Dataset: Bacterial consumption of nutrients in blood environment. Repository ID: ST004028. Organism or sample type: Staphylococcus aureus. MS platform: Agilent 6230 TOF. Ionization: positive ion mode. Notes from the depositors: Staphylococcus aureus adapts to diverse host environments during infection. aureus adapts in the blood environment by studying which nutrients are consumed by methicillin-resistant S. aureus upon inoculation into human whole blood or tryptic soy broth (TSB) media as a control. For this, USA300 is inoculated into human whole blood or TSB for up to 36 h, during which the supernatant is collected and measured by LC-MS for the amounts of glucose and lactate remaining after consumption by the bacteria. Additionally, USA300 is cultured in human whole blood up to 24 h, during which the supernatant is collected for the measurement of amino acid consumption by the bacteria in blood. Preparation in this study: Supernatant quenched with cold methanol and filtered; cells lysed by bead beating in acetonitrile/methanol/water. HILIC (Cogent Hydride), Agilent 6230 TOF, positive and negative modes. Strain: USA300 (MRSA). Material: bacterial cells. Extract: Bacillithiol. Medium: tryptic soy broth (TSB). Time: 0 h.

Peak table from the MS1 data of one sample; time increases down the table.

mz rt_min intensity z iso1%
352.957 17.43 9.3e3 - -
185.594 17.43 7.9e3 - -
314.043 17.43 7.7e3 - -
235.164 17.44 8.5e3 - -
276.082 17.46 1.2e4 - -
235.099 17.48 1.4e4 - -
305.111 17.48 1.2e4 - -
113.049 17.48 1.1e4 - -
266.113 17.48 7.4e3 - -
210.100 17.49 2.4e4 - -
285.116 17.49 1.5e4 - -
273.084 17.49 1.1e4 - -
218.150 17.49 8.0e3 - -
159.069 17.49 7.1e3 - -
293.173 17.51 1.4e4 - -
98.095 17.51 7.2e3 - -
218.048 17.53 9.1e3 - -
264.071 17.54 8.0e3 - -
115.080 17.58 1.4e4 - -
319.136 17.58 7.6e3 - -
233.072 17.59 1.9e4 - -
314.002 17.59 1.3e4 - -
192.074 17.61 1.2e4 - -
394.993 17.61 9.6e3 - -
84.994 17.63 1.7e4 - -
56.974 17.63 1.3e4 - -
185.595 17.63 7.4e3 - -
322.184 17.64 1.7e4 - -
293.117 17.68 1.9e4 - -
158.998 17.69 1.4e4 - -
313.997 17.69 1.2e4 - -
287.093 17.69 1.2e4 - -
314.043 17.69 7.5e3 - -
241.093 17.71 3.6e4 - -
175.032 17.71 9.0e3 - -
399.251 17.71 7.7e3 - -
270.113 17.73 1.5e4 - -
218.148 17.73 7.3e3 - -
171.089 17.74 1.9e4 - -
157.021 17.74 1.8e4 - -
235.103 17.74 1.5e4 - -
234.110 17.74 1.2e4 - -
315.029 17.76 1.2e4 - -
302.130 17.76 7.2e3 - -
236.099 17.78 1.0e4 - -
277.178 17.78 7.2e3 - -
297.148 17.79 1.1e4 - -
352.958 17.79 1.0e4 - -
312.023 17.79 7.2e3 - -
262.080 17.81 1.6e4 - -
288.113 17.81 9.2e3 - -
293.132 17.83 1.7e4 - -
305.113 17.83 1.2e4 - -
175.037 17.83 9.5e3 - -
413.227 17.83 9.4e3 - -
216.085 17.83 9.2e3 - -
213.109 17.84 1.8e4 - -
76.036 17.84 1.8e4 - -
281.135 17.84 1.2e4 - -
287.089 17.84 1.2e4 - -
187.005 17.84 1.2e4 - -
272.105 17.84 1.2e4 - -
142.070 17.84 1.0e4 - -
240.123 17.84 9.3e3 - -
199.126 17.84 8.3e3 - -
219.138 17.84 7.8e3 - -
218.044 17.86 9.7e3 - -
235.101 17.88 1.6e4 - -
199.092 17.88 1.2e4 - -
178.117 17.88 9.8e3 - -
224.103 17.88 9.0e3 - -
345.016 17.88 7.3e3 - -
264.095 17.88 7.3e3 - -
232.104 17.91 1.8e4 - -
104.063 17.91 1.0e4 - -
339.208 17.91 7.0e3 - -
307.123 17.93 1.3e4 - -
399.245 17.93 8.2e3 - -
319.140 17.93 7.4e3 - -
159.000 17.94 1.4e4 - -
134.084 17.96 2.4e4 - -
200.053 17.96 1.4e4 - -
142.072 17.96 9.8e3 - -
254.112 17.96 8.7e3 - -
219.056 17.98 9.3e3 - -
200.006 17.99 2.0e4 - -
199.085 17.99 1.1e4 - -
189.062 17.99 8.4e3 - -
127.069 18.01 3.3e4 - -
213.106 18.01 1.7e4 - -
212.107 18.01 9.3e3 - -
252.989 18.01 8.9e3 - -
270.116 18.03 1.4e4 - -
234.110 18.06 1.3e4 - -
185.591 18.06 8.4e3 - -
151.127 18.06 7.8e3 - -
196.093 18.08 1.4e4 - -
327.155 18.08 8.0e3 - -
296.159 18.08 7.8e3 - -
263.179 18.09 7.1e3 - -
112.552 18.11 1.7e4 - -
248.082 18.11 1.4e4 - -
154.073 18.11 7.8e3 - -
412.960 18.11 7.1e3 - -
254.112 18.13 9.5e3 - -
235.164 18.13 8.9e3 - -
192.069 18.14 1.2e4 - -
199.126 18.14 9.0e3 - -
232.106 18.16 1.7e4 - -
142.070 18.16 1.0e4 - -
241.094 18.19 3.6e4 - -
277.106 18.19 1.2e4 - -
147.002 18.19 8.1e3 - -
323.168 18.19 7.7e3 - -
268.127 18.21 1.1e4 - -
223.099 18.23 2.5e4 - -
285.115 18.23 1.5e4 - -
196.096 18.23 1.4e4 - -
240.126 18.23 1.1e4 - -
104.062 18.23 9.8e3 - -
352.958 18.23 9.6e3 - -
185.591 18.23 8.2e3 - -
171.090 18.26 2.2e4 - -
297.155 18.26 1.2e4 - -
276.992 18.26 9.3e3 - -
218.150 18.26 8.5e3 - -
216.088 18.28 1.1e4 - -
278.214 18.29 1.8e4 - -
188.127 18.29 1.2e4 - -
277.111 18.29 1.0e4 - -
281.137 18.31 1.3e4 - -
276.086 18.31 1.3e4 - -
178.120 18.31 1.0e4 - -
212.105 18.31 9.8e3 - -
175.038 18.31 9.7e3 - -
325.159 18.31 8.0e3 - -
293.132 18.33 2.0e4 - -
233.073 18.33 2.0e4 - -
205.055 18.33 1.6e4 - -
158.999 18.33 1.4e4 - -
273.081 18.33 1.1e4 - -
232.101 18.34 1.6e4 - -
266.111 18.34 8.1e3 - -
192.118 18.34 7.2e3 - -
147.003 18.36 7.4e3 - -
127.069 18.38 3.2e4 - -
232.108 18.38 1.7e4 - -
172.087 18.38 1.2e4 - -
250.177 18.41 8.1e3 - -
216.082 18.43 8.6e3 - -
273.090 18.44 1.1e4 - -
312.151 18.44 1.0e4 - -
277.180 18.44 8.5e3 - -
159.081 18.44 7.3e3 - -
159.000 18.46 1.4e4 - -
276.081 18.46 1.2e4 - -
224.101 18.48 1.1e4 - -
264.094 18.48 7.5e3 - -
235.100 18.49 1.6e4 - -
204.019 18.49 1.6e4 - -
254.105 18.49 8.8e3 - -
219.138 18.49 8.5e3 - -
322.189 18.51 2.0e4 - -
115.079 18.51 1.4e4 - -
236.119 18.51 1.0e4 - -
345.015 18.51 7.7e3 - -
314.003 18.53 1.3e4 - -
337.056 18.53 1.2e4 - -
104.061 18.53 1.1e4 - -
147.002 18.53 8.7e3 - -
216.086 18.54 9.1e3 - -
362.978 18.54 9.0e3 - -
208.561 18.54 8.8e3 - -
323.167 18.54 8.3e3 - -
264.099 18.54 8.2e3 - -
291.104 18.56 9.8e3 - -
150.570 18.56 8.9e3 - -
520.342 18.56 7.1e3 - -
170.074 18.58 1.5e4 - -
234.110 18.58 1.4e4 - -
270.117 18.58 1.4e4 - -
218.041 18.58 1.0e4 - -
296.158 18.58 9.0e3 - -
285.114 18.59 1.5e4 - -
352.956 18.59 9.9e3 - -
175.037 18.59 9.5e3 - -
189.058 18.59 8.7e3 - -
262.079 18.61 1.6e4 - -
246.128 18.61 1.4e4 - -
224.014 18.63 1.9e4 - -
280.158 18.63 1.2e4 - -
182.093 18.64 1.9e4 - -
273.079 18.64 1.0e4 - -
219.054 18.64 9.7e3 - -
76.037 18.66 2.0e4 - -
277.173 18.66 7.4e3 - -
276.215 18.68 7.5e3 - -
453.214 18.68 7.4e3 - -
279.116 18.69 1.5e4 - -
199.093 18.69 1.3e4 - -
192.078 18.73 1.1e4 - -
212.104 18.73 9.6e3 - -
80.046 18.74 3.2e4 - -
187.005 18.74 1.1e4 - -
236.108 18.74 1.0e4 - -
216.082 18.74 1.0e4 - -
232.151 18.74 1.0e4 - -
223.102 18.76 2.5e4 - -
297.160 18.76 1.3e4 - -
321.027 18.76 8.9e3 - -
278.215 18.78 2.0e4 - -
293.129 18.79 2.1e4 - -
246.124 18.79 1.6e4 - -
281.138 18.79 1.4e4 - -
200.053 18.79 1.3e4 - -
322.184 18.81 1.9e4 - -
345.015 18.81 7.1e3 - -
170.075 18.83 1.5e4 - -
272.103 18.83 1.2e4 - -
240.127 18.83 1.2e4 - -
219.138 18.83 9.3e3 - -
233.075 18.84 1.9e4 - -
235.099 18.84 1.6e4 - -
279.122 18.84 1.4e4 - -
252.989 18.84 9.5e3 - -
189.068 18.84 8.1e3 - -
319.135 18.84 8.1e3 - -
276.082 18.86 1.2e4 - -
224.102 18.86 1.1e4 - -
323.160 18.86 1.0e4 - -
219.053 18.88 1.0e4 - -
237.222 18.88 7.1e3 - -
276.085 18.89 1.4e4 - -
248.087 18.89 1.3e4 - -
297.155 18.89 1.3e4 - -
234.113 18.91 1.4e4 - -
224.099 18.91 1.1e4 - -
399.246 18.91 8.6e3 - -
199.126 18.91 7.4e3 - -
185.597 18.93 9.1e3 - -
218.147 18.93 8.1e3 - -
171.091 18.94 2.1e4 - -
337.052 18.94 1.3e4 - -
287.090 18.94 1.1e4 - -
307.126 18.96 1.3e4 - -
266.115 18.96 8.1e3 - -
278.206 18.98 2.1e4 - -
329.160 18.98 9.7e3 - -
246.067 18.99 2.4e4 - -
293.135 18.99 2.3e4 - -
205.058 18.99 1.8e4 - -
262.083 18.99 1.5e4 - -
115.081 18.99 1.4e4 - -
327.149 18.99 1.3e4 - -
216.087 18.99 9.7e3 - -
159.078 18.99 7.2e3 - -
159.001 19.01 1.4e4 - -
337.057 19.01 1.2e4 - -
272.102 19.01 1.1e4 - -
212.106 19.01 1.1e4 - -
321.025 19.01 9.1e3 - -
232.103 19.03 1.6e4 - -
232.151 19.03 1.0e4 - -
297.159 19.04 1.4e4 - -
305.114 19.04 1.1e4 - -
219.055 19.04 1.1e4 - -
276.214 19.04 7.5e3 - -
235.103 19.06 1.7e4 - -
279.119 19.06 1.7e4 - -
199.090 19.06 1.3e4 - -
327.152 19.06 1.2e4 - -
187.005 19.06 1.1e4 - -
240.129 19.06 1.1e4 - -
254.116 19.06 1.1e4 - -
175.032 19.06 9.4e3 - -
319.134 19.06 7.4e3 - -
215.117 19.08 2.6e4 - -
295.207 19.08 2.3e4 - -
213.110 19.08 1.7e4 - -
277.112 19.08 1.2e4 - -
121.554 19.09 7.2e3 - -
178.118 19.13 1.1e4 - -
142.070 19.14 1.1e4 - -
185.590 19.14 7.3e3 - -
312.023 19.14 7.1e3 - -
132.084 19.16 2.4e4 - -
281.138 19.16 1.5e4 - -
248.090 19.16 1.4e4 - -
280.157 19.16 1.1e4 - -
108.106 19.16 9.9e3 - -
285.115 19.18 1.5e4 - -
175.038 19.18 1.0e4 - -
352.956 19.18 1.0e4 - -
209.187 19.18 8.8e3 - -
154.072 19.18 7.2e3 - -
182.091 19.19 1.8e4 - -
254.121 19.19 9.5e3 - -
337.055 19.23 1.3e4 - -
115.082 19.23 1.3e4 - -
236.109 19.23 1.2e4 - -
273.084 19.23 1.1e4 - -
147.001 19.23 8.7e3 - -
246.128 19.24 1.4e4 - -
219.053 19.24 9.3e3 - -
159.079 19.24 7.1e3 - -
281.141 19.26 1.5e4 - -
287.093 19.26 1.1e4 - -
199.126 19.26 8.0e3 - -
246.072 19.28 2.5e4 - -
234.111 19.28 1.5e4 - -
192.118 19.28 9.3e3 - -
266.116 19.28 7.3e3 - -
212.107 19.29 8.8e3 - -
218.150 19.29 8.7e3 - -
126.567 19.29 7.1e3 - -
192.068 19.31 1.2e4 - -
199.085 19.31 1.1e4 - -
218.145 19.31 7.4e3 - -
233.072 19.33 2.0e4 - -
278.214 19.34 1.8e4 - -
280.163 19.34 1.0e4 - -
323.163 19.34 1.0e4 - -
369.065 19.34 8.7e3 - -
292.148 19.34 7.6e3 - -
213.105 19.36 1.8e4 - -
381.212 19.36 8.7e3 - -
279.120 19.38 1.5e4 - -
212.102 19.38 1.1e4 - -
316.977 19.38 8.5e3 - -
159.075 19.38 8.4e3 - -
377.983 19.38 7.0e3 - -
171.089 19.39 2.1e4 - -
270.115 19.39 1.5e4 - -
185.593 19.39 8.2e3 - -
413.230 19.41 8.8e3 - -
189.064 19.41 8.2e3 - -
293.132 19.43 2.5e4 - -
279.127 19.43 1.4e4 - -
142.071 19.43 1.1e4 - -
218.047 19.43 9.7e3 - -
285.113 19.44 1.4e4 - -
313.162 19.44 1.3e4 - -
296.158 19.44 1.1e4 - -
215.116 19.48 2.6e4 - -
297.157 19.48 1.5e4 - -
240.126 19.48 1.1e4 - -
232.101 19.51 1.6e4 - -
315.029 19.53 1.3e4 - -
322.241 19.53 9.0e3 - -
312.022 19.53 7.2e3 - -
104.061 19.54 1.0e4 - -
319.140 19.56 8.5e3 - -
213.109 19.58 1.6e4 - -
246.123 19.58 1.6e4 - -
315.032 19.58 1.1e4 - -
218.146 19.58 7.8e3 - -
264.098 19.58 7.5e3 - -
313.996 19.59 1.2e4 - -
178.121 19.59 1.2e4 - -
150.572 19.59 7.6e3 - -
276.087 19.61 1.3e4 - -
369.190 19.61 7.3e3 - -
276.082 19.64 1.3e4 - -
192.068 19.64 1.2e4 - -
121.554 19.64 8.0e3 - -
285.112 19.66 1.5e4 - -
296.157 19.66 1.0e4 - -
189.063 19.66 8.9e3 - -
322.185 19.68 1.8e4 - -
279.122 19.68 1.5e4 - -
196.091 19.68 1.4e4 - -
178.119 19.68 1.1e4 - -
212.105 19.68 9.4e3 - -
279.128 19.69 1.6e4 - -
297.157 19.69 1.4e4 - -
199.092 19.69 1.4e4 - -
254.113 19.69 9.7e3 - -
321.030 19.69 9.5e3 - -
154.073 19.69 8.4e3 - -
278.202 19.71 2.0e4 - -
196.095 19.71 1.4e4 - -
80.046 19.73 3.2e4 - -
232.106 19.73 1.6e4 - -
240.124 19.73 1.0e4 - -
287.088 19.73 1.0e4 - -
293.041 19.73 7.1e3 - -
182.093 19.74 2.0e4 - -
276.993 19.74 9.3e3 - -
295.208 19.76 2.5e4 - -
307.128 19.76 1.4e4 - -
175.032 19.76 9.8e3 - -
199.126 19.76 8.3e3 - -
224.102 19.78 1.1e4 - -
250.177 19.78 7.3e3 - -
246.065 19.79 2.6e4 - -
309.141 19.79 1.7e4 - -
262.082 19.79 1.7e4 - -
246.129 19.79 1.5e4 - -
159.000 19.79 1.4e4 - -
212.102 19.79 1.0e4 - -
